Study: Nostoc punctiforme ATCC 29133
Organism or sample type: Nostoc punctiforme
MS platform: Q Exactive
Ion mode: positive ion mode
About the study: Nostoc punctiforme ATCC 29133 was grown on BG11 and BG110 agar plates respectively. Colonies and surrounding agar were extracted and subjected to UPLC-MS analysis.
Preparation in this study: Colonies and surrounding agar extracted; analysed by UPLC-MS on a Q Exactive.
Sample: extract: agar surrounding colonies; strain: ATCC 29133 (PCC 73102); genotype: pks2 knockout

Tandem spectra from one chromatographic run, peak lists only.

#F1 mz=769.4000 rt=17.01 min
- STRONG: 599.4459 600.4498
- MEDIUM: 195.0022 597.4297
- WEAK: 578.5182 598.4342

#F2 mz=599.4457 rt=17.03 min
- STRONG: 599.4460
- MEDIUM: 597.4315

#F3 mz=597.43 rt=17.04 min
- STRONG: 597.4308
- WEAK: 435.3781 595.4163

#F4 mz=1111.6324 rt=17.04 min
- STRONG: 1111.6337
- MEDIUM: 833.4097
- WEAK: 362.8976 523.1635 599.4476 600.4526 773.5242 774.5214 834.4155 857.4111 858.4172

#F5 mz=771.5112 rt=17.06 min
- STRONG: 195.0021
- MEDIUM: 599.4413 600.4471
- WEAK: 577.5162 601.4504

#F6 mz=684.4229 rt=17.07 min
- STRONG: 599.4463 600.4497
- MEDIUM: 597.4308
- WEAK: 115.0864 598.4346

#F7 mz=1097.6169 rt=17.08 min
- STRONG: 1097.6178
- MEDIUM: 819.3932
- WEAK: 92.0464 597.4293 599.4505 600.4526 773.5129 820.3986 843.3916 844.3974 935.5667 936.5684

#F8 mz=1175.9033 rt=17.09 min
- STRONG: 599.4459
- MEDIUM: 597.4308 598.4345 600.4495

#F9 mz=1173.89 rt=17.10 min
- STRONG: 597.4308 599.4460
- MEDIUM: 598.4344
- WEAK: 595.4164 600.4498

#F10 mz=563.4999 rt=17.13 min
- STRONG: 81.0702 83.0859 95.0857 97.1013 563.5007
- MEDIUM: 57.0705 67.0546 69.0704 71.0860 85.1015 89.0599 105.0701 107.9667 109.1011 111.1167 121.1011 123.1166 133.0856 135.1164 137.1319 149.1320 151.1479 163.1477 233.2255 239.2361 251.2358 425.1906 437.1921

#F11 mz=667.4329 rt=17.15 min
- STRONG: 599.4463 600.4499
- MEDIUM: 597.4312
- WEAK: 598.4343 621.4277

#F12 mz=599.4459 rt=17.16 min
- STRONG: 599.4464
- MEDIUM: 597.4311
- WEAK: 437.3951

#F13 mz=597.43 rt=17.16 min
- STRONG: 597.4309
- WEAK: 89.0604 92.0394 435.3804 595.4156

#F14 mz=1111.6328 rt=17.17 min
- STRONG: 1111.6338
- MEDIUM: 833.4103
- WEAK: 523.1633 599.4468 600.4542 773.5181 831.3894 834.4144 857.4113 858.4113

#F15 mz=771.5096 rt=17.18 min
- STRONG: 195.0022
- MEDIUM: 599.4399 600.4470
- WEAK: 577.5164 578.5202 601.4509

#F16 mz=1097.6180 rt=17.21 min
- STRONG: 1097.6182
- MEDIUM: 819.3953
- WEAK: 92.0456 509.1479 599.4481 773.5135 820.3947 843.3922 844.3923 935.5678 936.5652 1095.6204

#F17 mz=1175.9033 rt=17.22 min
- STRONG: 599.4464
- MEDIUM: 597.4312 598.4346 600.4498

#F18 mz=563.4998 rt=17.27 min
- STRONG: 57.0705 69.0703 71.0860 81.0702 83.0858 95.0857 97.1013 109.1012 563.5002
- MEDIUM: 67.0547 85.1015 89.0599 105.0698 107.9668 111.1168 121.1012 123.1166 133.0859 135.1166 137.1319 149.1321 151.1474 163.1476 239.2372 251.2362 285.2419 425.1924 473.3385

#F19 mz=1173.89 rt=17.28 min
- STRONG: 597.4312 599.4464
- MEDIUM: 598.4347
- WEAK: 595.4158 600.4500

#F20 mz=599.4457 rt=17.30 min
- STRONG: 599.4464
- MEDIUM: 597.4307
- WEAK: 437.3941

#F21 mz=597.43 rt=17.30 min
- STRONG: 597.4307
- WEAK: 92.0463 435.3804 595.4157

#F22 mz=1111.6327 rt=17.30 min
- STRONG: 1111.6343
- MEDIUM: 833.4105
- WEAK: 495.2996 599.4507 600.4491 773.5175 774.5170 831.3967 834.4142 857.4113 858.4128

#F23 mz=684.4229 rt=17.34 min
- STRONG: 599.4466
- MEDIUM: 115.0865 600.4500
- WEAK: 133.0967 597.4313 598.4349

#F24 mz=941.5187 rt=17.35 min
- STRONG: 941.5189
- MEDIUM: 599.4485 600.4502
- WEAK: 92.0462 107.9669 133.9723 151.1200 195.0023 221.0880 277.9185 308.2930 329.6644 352.0646 362.8978 447.8728 558.1412 601.4534 627.4757 661.2498 663.2103 680.6543 681.6531

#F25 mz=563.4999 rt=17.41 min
- STRONG: 57.0705 69.0704 71.0860 81.0701 83.0858 95.0856 97.1013 109.1011 563.5007
- MEDIUM: 67.0548 85.1014 89.0599 107.9668 111.1166 121.1007 123.1164 133.0854 135.1161 137.1321 149.1323 163.1471 233.2255 239.2360 251.2367 285.2404 425.1921
- WEAK: 93.0699 151.1474

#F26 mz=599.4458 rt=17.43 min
- STRONG: 599.4463
- MEDIUM: 597.4313
- WEAK: 437.3933

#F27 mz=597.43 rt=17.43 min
- STRONG: 597.4308
- WEAK: 89.0598 435.3785 595.4163

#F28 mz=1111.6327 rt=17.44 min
- STRONG: 1111.6343
- MEDIUM: 833.4098
- WEAK: 599.4485 773.5120 834.4149 857.4121 858.4152

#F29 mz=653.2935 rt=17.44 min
- STRONG: 566.2862 567.2898
- MEDIUM: 565.2791 593.2739 621.2681 653.2930
- WEAK: 479.2386 507.2747 561.2463 594.2764 622.2684

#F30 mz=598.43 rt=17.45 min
- STRONG: 598.4351
- WEAK: 71.0858 92.0468 107.9670 370.1079 437.3950 596.4173

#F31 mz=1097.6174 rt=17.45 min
- STRONG: 1097.6189
- MEDIUM: 819.3943
- WEAK: 599.4482 773.5164 817.3817 818.3851 820.4003 843.3942 844.3978 935.5594 1095.6035

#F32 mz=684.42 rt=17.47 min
- STRONG: 599.4468
- MEDIUM: 115.0865 600.4501
- WEAK: 133.0967 426.3311 597.4313 598.4351

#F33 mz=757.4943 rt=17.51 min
- STRONG: 195.0023
- MEDIUM: 563.5020
- WEAK: 115.0865 564.5056

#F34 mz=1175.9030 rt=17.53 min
- STRONG: 599.4465
- MEDIUM: 597.4316 598.4349 600.4501

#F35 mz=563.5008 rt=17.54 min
- STRONG: 57.0705 69.0704 71.0860 81.0702 83.0859 95.0857 97.1014 109.1011 563.5010
- MEDIUM: 67.0547 85.1014 89.0601 93.0701 107.0854 107.9667 111.1166 121.1009 123.1166 133.0857 135.1166 137.1317 149.1323 151.1476 163.1467 233.2250 239.2363 335.2560 473.3397

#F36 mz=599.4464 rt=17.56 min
- STRONG: 599.4466
- MEDIUM: 597.4310

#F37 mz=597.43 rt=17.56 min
- STRONG: 597.4308
- WEAK: 89.0598 435.3766 436.3833 595.4152

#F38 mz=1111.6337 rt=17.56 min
- STRONG: 1111.6338
- MEDIUM: 833.4104
- WEAK: 523.1609 599.4518 773.5184 834.4147 857.4100 858.4103

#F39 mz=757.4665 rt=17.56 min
- STRONG: 195.0022 757.4678
- WEAK: 115.0863 563.5013 564.5026

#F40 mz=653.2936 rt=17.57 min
- STRONG: 566.2861 567.2898
- MEDIUM: 565.2785 593.2744 621.2681 653.2930
- WEAK: 479.2427 561.2466 594.2769 622.2696

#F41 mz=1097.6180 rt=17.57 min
- STRONG: 1097.6173
- MEDIUM: 819.3939 1095.6023
- WEAK: 92.0397 509.1487 599.4489 773.5132 817.3835 818.3857 820.3989 843.3934 844.3936 935.5687 936.5604

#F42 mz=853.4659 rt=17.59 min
- STRONG: 853.4666
- MEDIUM: 599.4465
- WEAK: 92.0469 455.2868 597.4321 600.4496

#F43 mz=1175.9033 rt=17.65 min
- STRONG: 599.4464
- MEDIUM: 597.4310 598.4347 600.4500

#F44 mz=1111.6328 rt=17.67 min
- STRONG: 1111.6338
- MEDIUM: 833.4101
- WEAK: 92.0398 773.5169 774.5165 834.4127 857.4105 858.4144

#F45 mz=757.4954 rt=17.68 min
- STRONG: 195.0022
- MEDIUM: 563.5018
- WEAK: 115.0865

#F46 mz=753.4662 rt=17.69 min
- STRONG: 187.0570
- MEDIUM: 563.5018 589.3990 590.4016
- WEAK: 95.0858 119.0854 133.1008 145.1005 159.1164 483.3194 564.5035 753.4644

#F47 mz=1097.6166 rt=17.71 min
- STRONG: 1097.6173
- MEDIUM: 819.3938 1095.6024
- WEAK: 599.4490 773.5136 817.3785 818.3792 820.3981 843.3922 844.3900 845.3991 935.5648

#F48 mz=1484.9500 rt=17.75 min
- STRONG: 187.0570 589.3994 753.4667
- MEDIUM: 590.4027 754.4699
- WEAK: 119.0854 145.1008 175.1473 188.0606 228.0835 483.3213 591.4085 755.4719

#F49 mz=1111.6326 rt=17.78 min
- STRONG: 1111.6346
- MEDIUM: 833.4110
- WEAK: 523.1617 773.5135 774.5148 834.4143 857.4116 858.4141

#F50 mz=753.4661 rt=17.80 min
- STRONG: 187.0570
- MEDIUM: 589.3994 590.4011
- WEAK: 119.0855 145.1007 175.1471 188.0604 483.3202 563.5015 753.4697

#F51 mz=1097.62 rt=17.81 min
- STRONG: 1097.6166
- MEDIUM: 819.3931 1095.6029
- WEAK: 773.5140 817.3784 818.3842 820.3960 843.3932 844.3967 935.5688
